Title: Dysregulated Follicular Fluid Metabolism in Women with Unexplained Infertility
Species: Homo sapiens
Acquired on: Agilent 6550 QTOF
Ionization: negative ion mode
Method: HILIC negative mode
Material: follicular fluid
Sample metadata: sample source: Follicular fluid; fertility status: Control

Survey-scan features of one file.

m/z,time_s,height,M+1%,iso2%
176.9464,968,2.4e3,-,-
325.0190,968,1.2e3,-,-
432.0114,968,1.0e3,-,-
232.9235,971,2.8e4,-,-
234.9179,971,2.1e4,-,-
343.9931,971,5.2e3,15,-
214.9125,971,3.5e3,15,-
312.8999,971,2.4e3,-,-
155.9456,971,1.9e3,-,-
248.9746,971,1.9e3,-,-
290.9044,971,1.7e3,-,-
270.8974,971,1.6e3,-,-
151.0139,971,1.5e3,-,-
186.9739,971,1.4e3,-,-
252.9253,971,1.3e3,-,-
176.0116,971,1.2e3,-,-
338.8924,971,1.2e3,-,-
208.9335,975,1.8e4,-,-
154.9459,975,1.6e4,-,-
247.0395,975,1.5e4,12,37
172.9568,975,1.2e4,-,-
286.9108,975,6.3e3,19,87
292.8901,975,5.8e3,22,38
156.9402,975,5.4e3,-,-
233.9233,975,4.5e3,-,-
268.9000,975,2.5e3,-,-
336.8975,975,2.3e3,-,-
209.9331,975,2.3e3,-,-
248.9371,975,1.7e3,-,-
274.8776,975,1.7e3,-,-
310.9013,975,1.3e3,-,-
297.1520,975,1.1e3,-,-
370.8685,975,1.0e3,-,-
210.9302,977,1.1e4,12,18
116.9267,977,1.6e3,-,-
356.9916,977,1.4e3,-,-
214.9980,977,1.2e3,-,-
345.0870,977,1.2e3,-,-
162.0179,977,1.1e3,-,-
274.0508,977,1.1e3,-,-
